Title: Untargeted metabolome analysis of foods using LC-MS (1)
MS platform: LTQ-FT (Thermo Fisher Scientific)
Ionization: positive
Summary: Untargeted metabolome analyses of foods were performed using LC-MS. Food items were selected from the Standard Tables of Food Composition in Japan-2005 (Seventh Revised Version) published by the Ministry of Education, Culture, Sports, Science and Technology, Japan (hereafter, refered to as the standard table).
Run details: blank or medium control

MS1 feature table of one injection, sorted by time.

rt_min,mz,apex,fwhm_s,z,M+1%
49.61,325.210,3.1e3,15,-,-
49.67,613.803,4.1e3,12,-,-
49.67,690.526,4.1e3,14,-,-
49.73,424.930,3.3e3,34,-,-
49.73,394.581,3.0e3,21,-,-
49.73,460.347,2.8e3,27,-,-
49.80,690.513,5.6e3,13,-,-
49.80,613.792,5.2e3,13,-,-
49.83,690.531,4.9e3,7,-,-
49.86,789.159,2.9e3,9,-,-
49.92,552.388,3.9e3,11,-,-
49.92,424.914,3.0e3,7,-,-
49.92,394.564,2.8e3,7,-,-
49.92,325.210,2.7e3,30,-,-
49.95,690.493,5.9e3,26,-,-
49.95,392.287,3.8e3,75,-,-
49.98,460.329,2.6e3,26,-,-
50.02,1380.938,3.2e3,15,-,-
50.11,1380.914,3.3e3,22,-,-
50.14,789.125,4.5e3,69,-,-
50.14,502.179,2.6e3,37,-,-
50.17,552.390,4.3e3,11,-,-
50.17,394.568,3.1e3,11,-,-
50.17,920.632,2.5e3,22,-,-
50.20,690.483,6.1e3,19,-,-
50.20,613.765,6.0e3,20,-,-
50.20,266.232,2.7e3,9,-,-
50.26,613.795,5.7e3,7,-,-
50.26,394.586,2.7e3,22,-,-
50.35,690.511,5.2e3,32,-,-
50.35,613.788,5.1e3,9,-,-
50.38,424.922,3.7e3,15,-,-
50.45,392.287,3.7e3,58,-,-
50.51,325.210,2.9e3,17,-,-
50.57,613.788,6.0e3,7,-,-
50.57,424.933,3.4e3,17,-,-
50.60,552.411,3.9e3,13,-,-
50.63,1380.928,3.2e3,30,-,-
50.66,1104.761,3.4e3,24,-,-
50.66,394.565,3.1e3,43,-,-
50.70,920.644,2.6e3,35,-,-
50.73,424.925,3.3e3,26,-,-
50.73,394.573,3.2e3,24,-,-
50.76,266.232,2.6e3,15,-,-
50.88,613.752,5.7e3,19,-,-
50.88,789.101,3.8e3,11,-,-
50.91,789.111,4.7e3,42,-,-
50.91,552.384,3.9e3,36,-,-
50.91,266.232,2.5e3,17,-,-
50.94,690.460,3.0e3,30,-,-
50.97,613.759,5.8e3,26,-,-
51.04,460.326,2.5e3,41,-,-
51.07,394.566,2.6e3,15,-,-
51.07,424.917,2.5e3,15,-,-
51.13,424.915,3.4e3,45,-,-
51.16,1380.901,3.8e3,40,-,-
51.16,394.559,3.0e3,42,-,-
51.16,1104.737,2.5e3,55,-,-
51.19,552.378,3.7e3,30,-,-
51.19,424.909,2.8e3,40,-,-
51.22,163.132,2.5e3,17,-,-
51.32,424.919,3.2e3,42,-,-
51.35,249.206,3.1e3,66,-,-
51.42,1380.939,3.4e3,15,-,-
51.42,198.185,2.6e3,56,-,-
51.45,789.131,5.1e3,46,-,-
51.45,552.403,4.4e3,19,-,-
51.45,424.928,3.5e3,19,-,-
51.45,502.185,2.5e3,17,-,-
51.48,392.287,3.9e3,49,-,-
51.48,394.575,2.9e3,18,-,-
51.55,394.578,3.6e3,21,-,-
51.55,460.338,3.0e3,23,-,-
51.58,394.564,3.1e3,10,-,-
51.58,920.624,2.7e3,55,-,-
51.64,325.210,2.5e3,8,-,-
51.67,249.206,3.1e3,51,-,-
51.80,613.790,5.6e3,11,-,-
51.80,789.151,4.7e3,15,-,-
51.86,1380.924,3.6e3,17,-,-
51.89,613.769,6.0e3,11,-,-
51.89,552.393,3.8e3,13,-,-
51.89,394.569,3.8e3,24,-,-
51.89,424.921,3.7e3,26,-,-
51.89,1104.756,2.9e3,24,-,-
51.89,920.640,2.6e3,26,-,-
51.98,394.564,2.7e3,18,-,-
51.98,424.914,2.6e3,14,-,-
52.04,613.786,5.3e3,11,-,-
52.08,613.753,5.8e3,14,-,-
52.08,552.379,3.6e3,13,-,-
52.08,394.558,3.2e3,25,-,-
52.08,424.909,2.8e3,23,-,-
52.08,920.617,2.7e3,7,-,-
52.10,789.106,4.6e3,28,-,-
52.16,613.739,6.1e3,10,-,-
52.16,789.087,4.3e3,9,-,-
52.16,552.367,3.7e3,10,-,-
52.16,424.902,3.0e3,14,-,-
52.16,1380.862,2.9e3,23,-,-
